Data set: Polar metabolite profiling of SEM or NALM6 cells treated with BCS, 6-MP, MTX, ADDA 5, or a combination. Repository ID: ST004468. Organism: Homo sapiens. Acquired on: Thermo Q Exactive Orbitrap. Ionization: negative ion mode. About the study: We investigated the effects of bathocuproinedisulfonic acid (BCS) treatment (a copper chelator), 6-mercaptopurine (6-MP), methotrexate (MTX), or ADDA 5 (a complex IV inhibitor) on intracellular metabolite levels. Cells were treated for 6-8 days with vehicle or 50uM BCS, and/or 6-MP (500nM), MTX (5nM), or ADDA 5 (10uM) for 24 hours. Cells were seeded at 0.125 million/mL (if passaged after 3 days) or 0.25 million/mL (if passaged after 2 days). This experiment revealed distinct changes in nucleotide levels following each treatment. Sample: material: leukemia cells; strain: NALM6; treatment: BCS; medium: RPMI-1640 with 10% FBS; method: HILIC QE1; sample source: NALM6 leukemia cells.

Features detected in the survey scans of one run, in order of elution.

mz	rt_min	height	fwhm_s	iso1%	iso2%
217.987	5.17	4.5e5	13	-	-
111.957	5.17	4.4e5	8	-	-
395.015	5.17	4.3e5	5	-	-
262.989	5.17	4.2e5	5	-	-
108.046	5.17	4.1e5	6	-	-
125.007	5.17	4.0e5	6	-	-
727.998	5.17	3.9e5	5	-	-
492.951	5.17	3.7e5	8	-	-
118.005	5.17	3.5e5	8	-	-
185.969	5.17	3.5e5	18	-	-
247.046	5.17	3.5e5	6	-	-
165.021	5.17	3.4e5	6	-	-
214.072	5.20	6.1e5	13	-	-
272.003	5.23	3.8e6	3	14	-
106.041	5.23	3.6e6	19	-	-
83.025	5.23	1.8e6	5	-	-
229.977	5.23	1.4e6	3	-	-
277.961	5.23	1.2e6	3	-	-
130.023	5.23	6.4e5	5	-	-
172.024	5.23	4.9e5	8	-	-
135.971	5.23	4.8e5	8	-	-
373.022	5.25	6.6e5	6	-	-
245.016	5.25	6.1e5	8	-	-
641.945	5.31	5.2e6	4	28	14
261.967	5.31	3.5e6	5	7	-
276.017	5.31	2.3e6	3	-	-
426.955	5.31	1.7e6	4	11	-
277.961	5.31	1.4e6	5	-	-
593.959	5.31	1.1e6	5	-	-
476.956	5.31	1.1e6	5	-	-
261.949	5.31	9.4e5	4	-	-
350.993	5.31	7.0e5	3	15	18
492.933	5.31	5.5e5	6	-	-
460.961	5.31	4.7e5	8	-	-
86.025	5.33	3.5e5	11	-	-
112.988	5.36	3.5e6	5	-	-
85.030	5.36	2.3e6	5	-	-
94.981	5.36	4.2e5	6	-	-
259.985	5.39	5.0e6	6	-	-
272.003	5.39	3.1e6	6	14	-
130.023	5.39	2.2e6	8	-	-
226.997	5.39	2.1e6	4	-	-
289.038	5.39	1.6e6	7	-	-
112.954	5.39	1.2e6	8	-	-
229.016	5.39	1.0e6	18	-	-
380.987	5.39	8.2e5	6	-	-
167.994	5.39	8.1e5	13	-	-
303.975	5.39	7.6e5	6	-	-
228.993	5.39	7.2e5	3	-	-
351.012	5.39	6.7e5	6	17	-
319.003	5.39	6.6e5	5	-	-
302.985	5.39	6.5e5	7	-	-
263.041	5.39	5.9e5	4	-	-
254.016	5.39	5.5e5	4	-	-
336.021	5.39	5.0e5	6	-	-
365.036	5.39	4.7e5	5	-	-
231.990	5.39	4.3e5	5	-	-
233.982	5.39	3.5e5	6	-	-
593.979	5.39	3.4e5	22	-	-
322.981	5.41	4.6e5	10	-	-
126.986	5.41	1.2e6	11	-	-
760.965	5.41	1.0e6	11	33	-
384.976	5.41	4.5e5	22	23	-
780.949	5.41	3.8e5	5	-	-
316.040	5.43	7.9e5	6	22	-
246.023	5.43	4.1e5	5	-	-
272.003	5.47	3.0e6	4	-	-
102.020	5.47	1.9e6	10	-	-
537.010	5.49	5.0e6	6	21	2
641.945	5.49	4.9e6	3	28	18
261.967	5.49	4.2e6	4	-	-
276.988	5.49	3.6e6	4	13	9
390.037	5.49	3.2e6	3	-	-
726.995	5.49	2.9e6	11	32	13
426.937	5.49	2.8e6	3	-	-
123.999	5.49	2.7e6	11	-	-
217.020	5.49	2.2e6	8	-	-
289.038	5.49	2.1e6	3	10	-
260.993	5.49	2.0e6	3	-	-
426.955	5.49	2.0e6	3	-	-
277.961	5.49	1.9e6	4	-	-
410.960	5.49	1.9e6	3	14	7
382.965	5.49	1.8e6	4	-	-
625.950	5.49	1.8e6	4	27	21
124.988	5.49	1.7e6	10	-	-
394.939	5.49	1.6e6	6	-	-
316.040	5.49	1.5e6	3	-	-
106.041	5.49	1.4e6	19	-	-
277.944	5.49	1.2e6	4	-	-
373.022	5.49	1.2e6	3	16	-
245.015	5.49	1.2e6	4	-	-
350.993	5.49	1.0e6	5	-	-
229.977	5.49	9.9e5	11	-	-
233.972	5.49	9.6e5	5	-	-
476.956	5.49	9.3e5	8	-	-
261.949	5.49	7.3e5	4	-	-
553.005	5.49	7.2e5	5	20	-
379.979	5.49	6.9e5	14	-	-
261.010	5.49	6.5e5	6	-	-
395.000	5.49	6.5e5	4	-	-
